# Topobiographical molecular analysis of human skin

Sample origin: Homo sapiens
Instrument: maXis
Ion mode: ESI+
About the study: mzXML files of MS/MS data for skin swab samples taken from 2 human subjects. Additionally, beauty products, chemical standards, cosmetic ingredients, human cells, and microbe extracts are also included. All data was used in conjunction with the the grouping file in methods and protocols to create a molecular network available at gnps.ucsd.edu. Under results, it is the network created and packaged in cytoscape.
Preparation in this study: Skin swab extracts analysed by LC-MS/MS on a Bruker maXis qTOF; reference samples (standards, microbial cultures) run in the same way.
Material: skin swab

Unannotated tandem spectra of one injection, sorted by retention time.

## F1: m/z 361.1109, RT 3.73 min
103.052:9 105.032:14 129.026:7 137.095:8 139.037:11 143.103:7 154.067:8 163.073:100 164.074:25 165.074:7 169.131:7 181.086:7 183.103:7 209.152:11 214.059:7 216.074:9 225.050:8 305.067:9 329.099:12 330.103:17 333.127:8 336.103:14

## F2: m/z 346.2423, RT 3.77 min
105.033:13 106.038:8 107.084:7 110.925:7 123.080:7 132.056:11 144.113:8 151.091:7 155.103:14 163.072:13 165.088:15 169.118:13 193.154:9 211.167:46 212.172:8 221.115:7 227.167:8 275.194:24 293.209:39 294.210:10 311.218:100 312.224:9

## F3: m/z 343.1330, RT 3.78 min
105.031:55 106.039:7 125.088:7 127.111:6 141.091:6 149.135:6 155.107:11 163.074:100 164.076:9 169.120:8 185.090:6 193.159:6 205.160:7 211.168:14 275.235:6 282.155:8 291.192:10 293.205:33 302.033:6 311.219:48 321.076:6 327.170:9

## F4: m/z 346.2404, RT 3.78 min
106.035:12 147.114:14 149.094:12 150.096:15 151.108:11 159.113:11 163.072:28 164.076:19 165.078:11 211.166:53 212.171:24 227.160:13 251.113:14 253.175:12 275.196:17 285.145:13 291.192:17 293.209:36 294.215:21 309.202:11 311.219:100 312.223:30

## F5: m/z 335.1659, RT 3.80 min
99.043:21 105.031:22 136.110:21 137.091:21 149.059:100 150.061:92 154.053:21 167.066:49 171.097:22 178.998:21 185.044:22 200.145:28 209.083:22 257.091:21 264.012:26 272.064:24 273.217:21 280.175:22 308.857:26 319.155:21 333.164:31 333.201:58

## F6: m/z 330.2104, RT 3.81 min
105.033:41 105.068:7 117.063:7 122.072:7 142.077:8 149.058:100 150.063:7 155.107:7 209.115:43 210.079:8 237.129:7 244.145:10 257.112:7 258.111:7 277.179:15 291.061:9 295.189:82 295.231:7 296.192:14 297.179:7 299.080:8 313.135:7

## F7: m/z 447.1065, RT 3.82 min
115.051:20 117.067:20 145.062:21 146.034:15 155.064:10 159.040:20 173.057:26 174.062:12 175.035:11 190.060:50 191.066:19 205.084:29 217.048:96 249.073:100 250.076:17 269.044:10 269.073:11 299.091:13 331.115:44 332.121:16 385.126:39 386.125:15

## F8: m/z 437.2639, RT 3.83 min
123.042:16 135.078:25 193.053:21 201.000:19 212.066:17 217.139:19 223.084:24 234.044:20 235.030:18 239.129:24 239.163:21 241.138:27 260.079:17 266.106:18 296.094:33 305.098:17 323.120:19 340.086:17 369.188:17 435.163:17 435.232:90 435.267:100

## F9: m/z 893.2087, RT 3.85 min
117.068:5 140.045:4 145.062:13 155.068:21 173.057:6 189.053:11 217.049:33 231.064:25 242.015:8 249.074:100 250.077:20 251.079:7 271.094:6 275.053:83 276.057:11 293.063:47 294.066:11 331.118:13 332.115:4 355.112:7 411.104:6 447.122:5

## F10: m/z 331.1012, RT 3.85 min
105.032:34 125.098:8 149.058:100 150.060:9 167.054:11 180.056:11 210.066:16 211.038:9 213.050:10 224.047:10 231.109:9 240.040:9 241.036:11 257.042:10 271.096:28 272.095:10 277.179:10 295.193:10 299.087:35 300.093:14 316.090:12 317.105:11

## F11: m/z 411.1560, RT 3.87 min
105.032:9 123.076:7 145.098:6 171.097:5 177.091:6 213.124:5 213.885:7 217.082:100 217.140:5 218.084:14 231.100:6 263.186:5 268.160:5 305.053:7 307.078:5 311.133:7 351.136:6 357.211:5 374.219:7 409.222:5 409.248:14 411.161:22

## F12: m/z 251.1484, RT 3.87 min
91.050:26 105.031:26 105.068:35 116.997:26 139.035:29 146.992:25 147.112:30 151.150:30 152.061:25 153.089:31 154.082:27 193.056:32 217.154:25 218.163:29 222.107:29 227.032:23 227.958:24 233.154:26 249.080:21 249.110:25 249.145:100

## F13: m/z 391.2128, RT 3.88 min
123.109:10 127.028:8 129.071:11 149.021:12 189.104:9 202.073:9 203.123:14 213.105:24 217.143:23 227.127:19 231.121:19 245.135:22 251.048:12 296.088:9 355.209:39 356.212:9 357.189:8 373.219:100 374.218:11 375.226:12 389.192:17 391.208:39

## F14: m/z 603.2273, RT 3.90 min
93.070:3 107.048:3 261.107:10 262.110:3 264.070:3 267.096:3 365.133:100 366.136:27 367.139:5 499.296:3

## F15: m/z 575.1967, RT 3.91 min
99.039:5 105.033:4 111.032:4 193.078:4 200.100:5 259.080:4 261.107:19 262.109:10 263.156:6 301.115:5 322.074:4 337.102:100 338.108:22 338.155:5 339.109:10 365.131:20 412.672:5 417.154:5 427.093:4 522.348:6 549.546:4 575.196:9

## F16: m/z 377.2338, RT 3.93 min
125.097:28 127.071:9 138.056:11 153.126:10 159.085:10 199.130:16 209.083:11 217.142:41 218.107:11 233.190:10 247.068:11 255.133:10 283.114:11 285.188:10 339.183:11 341.152:11 349.230:11 359.242:100 360.182:10 360.246:22 375.213:18 377.236:14

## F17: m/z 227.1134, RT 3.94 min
95.084:33 105.032:41 105.068:33 107.042:42 123.082:32 125.968:39 127.078:33 145.098:32 149.057:100 150.061:39 151.114:55 157.015:32 174.090:35 179.065:35 183.134:33 200.035:33 209.097:36 211.031:35 211.134:35 217.108:42 218.114:52 225.155:39

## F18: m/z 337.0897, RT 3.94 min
107.085:24 125.055:21 191.105:26 217.151:22 219.177:24 221.962:21 235.247:22 236.138:20 279.151:23 290.894:25 292.195:21 293.144:21 295.024:23 301.097:21 306.166:36 315.002:26 317.165:32 321.211:25 332.077:21 335.141:25 335.181:100 335.219:36

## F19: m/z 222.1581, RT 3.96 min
87.041:9 95.087:6 105.033:8 126.970:6 131.023:9 135.075:6 141.025:6 141.091:9 141.964:7 142.977:6 145.120:6 164.079:7 197.007:6 200.060:8 204.130:8 204.989:9 205.067:8 205.141:100 206.141:14 207.144:9 210.009:7 218.069:7

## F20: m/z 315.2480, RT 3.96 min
85.926:7 105.031:40 106.036:6 107.085:7 117.865:8 137.063:9 149.059:100 150.061:27 151.064:6 176.076:8 177.087:9 212.196:22 213.202:12 217.186:6 220.099:7 221.115:7 245.094:8 270.188:8 295.087:8 313.108:8 313.158:13 313.247:8

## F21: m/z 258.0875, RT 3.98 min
105.032:49 106.035:7 160.989:4 163.074:100 164.076:14 179.000:4 197.007:9 239.126:32 240.128:12

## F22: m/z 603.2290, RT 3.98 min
109.063:4 121.101:3 145.070:3 179.002:4 258.095:6 261.108:31 262.113:5 290.163:3 319.173:3 365.136:100 366.135:24 367.142:3 380.058:4 482.653:3 495.970:3 574.354:4 601.268:4

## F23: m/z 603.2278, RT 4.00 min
261.105:26 262.105:5 365.133:100 366.138:22 367.136:3 387.143:4 433.168:3 447.165:4

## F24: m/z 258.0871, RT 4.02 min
95.046:4 105.032:52 110.053:4 117.090:4 118.092:4 145.120:4 157.050:5 163.072:100 164.075:27 165.076:4 181.111:5 197.013:5 207.138:4 217.083:7 226.122:5 236.086:8 238.094:6 238.153:5 239.124:47 240.126:15 241.130:6 256.258:5

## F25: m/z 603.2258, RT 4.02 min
122.074:6 133.068:5 143.086:5 224.129:5 239.089:6 245.069:5 261.106:21 262.114:8 266.093:6 299.148:6 308.187:6 363.187:6 365.135:100 365.193:5 366.135:31 369.188:5 377.911:7 387.220:6 389.732:5 423.100:6 474.275:6 518.808:5

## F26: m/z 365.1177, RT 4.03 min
101.056:54 119.085:49 139.004:49 151.040:56 157.000:61 163.074:54 167.066:56 220.091:90 232.132:51 243.094:51 260.095:56 262.064:63 267.158:56 275.199:59 283.154:63 286.220:54 293.202:56 323.081:61 334.087:51 347.249:51 350.216:51 363.176:100

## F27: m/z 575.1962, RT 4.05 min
153.060:5 160.989:7 197.008:5 215.015:5 255.047:4 261.108:81 262.110:15 278.056:4 281.134:5 282.112:4 320.168:4 330.127:4 336.133:6 337.103:100 338.109:17 340.070:14 341.218:4 358.078:13 381.238:4 445.300:4 459.202:5 537.343:5

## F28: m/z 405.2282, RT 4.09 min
117.070:9 125.096:12 129.064:6 133.100:6 160.992:6 171.100:14 189.112:18 217.141:85 218.143:7 227.125:19 228.126:7 245.137:81 246.142:18 261.100:11 284.129:6 367.254:7 369.225:58 370.226:10 387.235:100 388.239:42 389.247:10 390.235:7

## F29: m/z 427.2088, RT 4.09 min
104.062:67 109.032:58 123.043:64 134.972:67 147.124:64 149.089:58 193.097:72 200.055:64 247.127:64 275.126:69 293.171:61 308.054:67 308.110:72 310.127:67 329.217:69 335.175:67 368.196:64 373.171:83 377.263:89 394.259:67 411.211:100 425.244:72

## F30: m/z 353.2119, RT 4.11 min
110.973:66 112.984:68 125.093:100 163.110:63 167.103:61 193.109:53 203.109:66 209.172:58 212.080:58 219.135:39 231.094:53 236.129:53 258.098:50 269.167:58 275.116:50 277.761:66 318.176:68 333.056:53 335.211:61 345.152:74 351.212:92

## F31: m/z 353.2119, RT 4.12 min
107.083:16 109.098:11 115.048:13 117.068:15 123.038:11 127.071:11 149.094:10 181.079:12 207.101:12 211.083:13 214.147:19 219.107:12 229.070:11 237.144:12 241.144:13 252.128:12 257.150:13 259.108:13 259.131:11 295.047:13 317.148:11 351.212:100

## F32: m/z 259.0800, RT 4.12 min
91.053:10 93.070:11 106.083:31 107.085:10 137.091:10 155.140:10 156.083:12 159.065:10 164.075:20 175.149:11 182.097:11 189.044:10 199.167:100 200.172:11 209.152:13 217.087:7 225.141:9 227.119:10 227.159:10 242.158:11 244.111:15 257.237:11

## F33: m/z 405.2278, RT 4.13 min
97.099:4 171.101:8 189.109:10 217.142:17 227.125:14 228.131:3 245.136:20 246.139:7 369.224:18 370.230:8 387.235:100 388.240:17 389.241:4

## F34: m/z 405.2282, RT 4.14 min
125.094:5 143.103:3 171.100:6 189.110:12 199.130:4 217.141:17 227.125:19 229.142:3 245.135:28 246.139:4 285.170:3 367.247:3 369.224:24 370.227:6 387.234:100 388.237:29 389.237:4

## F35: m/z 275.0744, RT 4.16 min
95.083:47 103.048:54 105.031:51 113.058:60 123.036:47 137.130:65 149.079:60 159.115:47 163.112:100 173.132:51 178.990:47 181.151:51 192.090:72 195.139:49 209.068:51 217.082:35 239.166:51 247.052:54 257.147:49 257.247:35 259.207:40 273.098:47

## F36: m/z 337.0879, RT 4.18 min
111.082:14 167.028:15 172.053:15 187.108:13 190.125:15 193.084:13 193.985:13 197.029:14 201.161:15 205.015:15 209.135:14 221.110:16 225.077:13 230.119:15 239.973:17 287.158:15 301.220:14 321.322:17 324.878:14 334.233:14 335.181:23 335.219:100

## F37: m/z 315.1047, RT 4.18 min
97.065:6 105.032:48 106.038:6 123.043:6 125.022:6 126.107:8 136.947:7 149.058:100 150.061:19 151.062:6 155.100:6 166.130:6 177.091:8 191.023:8 200.122:7 216.095:7 245.069:6 254.045:6 255.073:8 281.167:6 313.159:22 313.332:7

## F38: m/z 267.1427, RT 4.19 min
95.046:40 113.050:47 113.959:45 119.090:45 149.057:40 167.031:40 167.067:41 173.092:77 177.088:45 181.028:41 191.138:45 207.098:40 217.084:41 225.145:41 226.119:41 229.086:45 234.035:45 243.056:47 245.103:43 249.143:47 253.019:43 265.139:100

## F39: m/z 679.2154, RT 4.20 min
107.050:7 119.048:8 122.076:7 127.037:7 131.085:8 173.129:7 198.102:8 267.129:7 272.908:7 302.085:8 320.189:7 337.102:71 338.108:8 365.135:100 365.187:8 366.139:32 367.139:9 375.892:7 457.214:7 624.479:7 643.386:7 677.377:13

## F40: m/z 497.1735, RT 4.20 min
105.033:9 111.078:10 115.024:8 117.074:8 159.074:10 195.133:9 259.087:21 261.109:100 265.179:10 269.049:12 285.099:9 323.213:9 333.168:9 337.101:14 342.122:10 343.260:9 369.884:9 426.325:9 426.810:10 437.172:14 462.330:9 495.262:12

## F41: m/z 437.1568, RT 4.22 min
101.052:13 117.072:20 121.066:15 130.078:16 141.070:17 146.075:14 201.110:100 218.957:15 235.125:32 236.130:14 271.121:14 273.171:31 287.112:14 291.188:19 305.165:14 317.137:20 377.157:88 378.157:74 401.216:41 434.285:21 435.233:19 435.268:85

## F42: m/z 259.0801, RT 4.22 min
105.074:100 107.083:88 137.057:84 139.065:84 164.074:80 167.139:76 173.082:84 186.100:88 204.054:80 211.077:100 217.078:88 225.151:76 255.088:80

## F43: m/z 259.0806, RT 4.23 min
106.038:100 109.024:46 125.055:56 131.103:54 133.045:56 137.093:67 139.070:50 153.067:90 153.087:48 155.106:48 161.080:71 163.135:54 164.074:100 166.084:50 168.068:46 172.949:50 214.112:60 227.158:50 231.118:52 236.102:50 245.067:90 252.122:56

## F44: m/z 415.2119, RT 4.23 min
117.066:15 123.043:14 125.096:20 131.047:17 160.936:14 162.988:14 170.082:14 171.101:46 189.110:39 210.107:14 227.127:100 228.130:19 259.093:16 277.227:17 361.235:22 379.163:20 397.221:47 398.227:19 399.236:22 401.207:20 413.189:14 413.274:19

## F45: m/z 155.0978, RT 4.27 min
95.047:8 95.085:10 97.989:8 99.042:5 107.086:5 109.065:5 109.100:100 110.103:20 111.972:4 113.961:5 118.074:5 119.051:4 119.083:5 124.989:4 137.095:49 138.093:4 139.004:4 145.017:4 153.052:4

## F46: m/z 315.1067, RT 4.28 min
98.972:6 105.031:16 106.036:6 119.085:6 138.969:5 149.058:100 150.063:17 151.067:5 153.087:5 173.116:5 175.052:6 177.090:5 209.155:10 239.105:5 254.038:5 256.121:5 260.191:5 261.212:5 262.058:6 264.083:5 279.114:5 283.174:5

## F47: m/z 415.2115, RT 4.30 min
91.051:17 97.099:21 123.076:13 125.094:37 126.101:14 135.079:14 137.097:18 153.095:13 169.088:15 171.099:55 181.050:17 189.110:45 190.112:17 227.125:100 228.127:23 235.128:17 236.099:20 295.152:13 310.106:13 397.219:45 399.234:13 401.212:13

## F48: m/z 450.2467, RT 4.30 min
97.101:5 125.095:10 171.100:5 189.112:7 227.125:98 228.129:16 237.160:3 244.938:3 245.135:50 246.139:17 247.139:5 333.160:4 352.135:3 355.084:3 364.220:3 397.217:30 398.226:10 415.230:100 416.235:22 417.229:9 447.232:3 448.225:4

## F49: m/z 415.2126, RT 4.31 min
123.045:11 125.092:35 125.111:10 154.091:13 171.100:46 181.049:12 189.113:32 199.145:9 227.126:100 228.133:12 235.132:15 245.137:16 247.024:9 261.111:44 279.151:9 301.136:9 361.234:12 378.232:10 383.256:14 397.218:29 399.238:16 413.270:15

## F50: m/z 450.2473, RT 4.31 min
107.084:12 117.067:7 125.094:25 147.042:7 191.138:7 199.132:7 227.126:69 242.109:7 245.136:51 246.140:16 263.133:7 321.165:7 329.160:7 339.066:7 354.145:8 397.218:20 398.223:8 405.182:8 415.231:100 416.235:40 417.234:10 450.252:7

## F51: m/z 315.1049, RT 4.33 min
101.018:7 105.032:51 105.070:7 107.049:14 131.080:7 147.122:7 149.058:100 150.062:28 171.100:10 177.090:9 178.095:7 187.097:7 217.103:7 221.092:7 231.200:7 237.096:8 238.095:9 254.181:8 257.060:8 273.141:7 274.059:7 313.163:10

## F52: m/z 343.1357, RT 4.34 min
105.032:48 161.012:4 163.073:100 164.076:12 165.089:4 167.100:8 184.091:5 191.105:5 200.055:5 235.140:5 237.100:8 242.096:5 248.135:5 260.082:4 274.190:5 278.179:5 289.183:6 307.188:6 310.202:5 321.055:4 325.254:5 327.071:5

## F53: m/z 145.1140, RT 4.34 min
97.102:10 103.074:100 104.077:10 109.099:20 110.106:11 115.075:21 117.089:75 118.089:7 127.109:10

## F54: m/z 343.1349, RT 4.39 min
99.041:5 105.032:33 107.085:5 118.085:5 133.029:5 162.098:4 163.073:100 164.075:8 165.127:5 167.100:4 189.118:5 215.059:4 215.184:5 235.130:4 237.096:4 261.122:4 283.178:4 290.176:4 291.185:4 309.200:6 323.171:4 329.196:4

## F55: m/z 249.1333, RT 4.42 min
92.058:40 98.970:48 109.102:42 125.093:50 129.071:44 135.076:42 138.059:52 142.042:46 147.892:54 162.000:48 165.122:42 189.088:42 197.077:52 208.086:44 213.034:44 217.093:48 220.100:46 231.061:56 233.151:42 247.080:74 247.126:100 247.221:42

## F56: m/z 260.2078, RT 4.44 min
106.084:100 107.090:7 109.096:7 113.055:7 127.073:7 147.071:7 151.072:7 153.048:9 155.142:7 191.105:8 199.169:17 200.172:7 201.077:7 207.067:8 209.155:7 217.084:7 219.086:8 235.174:7 241.098:8 242.103:8 242.206:11 243.177:7

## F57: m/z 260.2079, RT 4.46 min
106.084:100 107.087:10 129.051:7 137.133:7 139.070:7 140.070:7 156.145:7 163.148:7 164.081:8 166.069:9 173.124:7 185.139:9 197.002:8 199.167:43 200.173:8 203.177:10 209.112:9 236.111:9 237.105:7 242.205:18 243.213:7 258.082:9

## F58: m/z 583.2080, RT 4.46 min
102.044:32 135.041:31 153.087:40 167.075:32 219.136:31 229.190:29 230.173:30 307.186:31 316.200:42 321.204:30 399.229:34 412.260:37 419.273:30 449.244:31 465.657:30 505.106:30 567.551:31 569.324:37 580.354:42 581.044:34 581.297:40 581.372:100

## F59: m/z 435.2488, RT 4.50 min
105.034:36 109.102:36 116.050:33 121.064:36 177.086:31 199.108:33 222.098:33 223.092:64 229.146:36 235.131:34 237.053:31 243.094:34 250.162:31 296.205:40 305.165:36 319.187:40 338.130:33 355.169:39 373.230:39 399.173:36 419.246:36 433.254:100

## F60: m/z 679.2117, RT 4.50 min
115.052:8 145.100:7 177.087:7 185.120:8 204.998:7 220.103:8 257.077:7 266.992:8 283.161:8 327.192:7 336.217:8 337.102:67 338.107:14 363.219:12 365.133:100 366.133:32 378.719:8 381.216:8 392.217:7 433.283:9 547.837:7 660.279:7

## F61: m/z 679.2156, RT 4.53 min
91.057:7 105.030:7 130.072:7 233.102:8 245.147:8 255.139:7 295.142:7 302.185:7 334.127:8 334.189:7 337.102:64 338.104:17 348.184:7 365.134:100 366.135:37 378.711:7 466.215:7 510.284:8 542.239:7 545.350:7 598.527:7 677.407:11

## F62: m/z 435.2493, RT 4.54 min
103.052:77 105.068:68 111.040:81 111.084:84 119.082:77 131.082:84 143.065:68 171.095:68 180.045:68 187.116:84 211.060:74 212.072:68 213.095:87 219.967:68 223.092:68 227.126:81 233.058:100 280.185:81 294.166:90 373.091:71 399.236:100 433.239:94

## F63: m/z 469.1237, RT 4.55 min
99.043:44 126.094:44 147.025:52 167.062:50 203.169:48 221.109:42 222.051:58 238.113:54 249.031:44 259.204:50 261.145:44 267.158:46 269.150:56 283.148:68 367.239:50 421.160:44 435.264:48 453.335:72 454.345:44 466.248:66 467.202:58 467.251:100
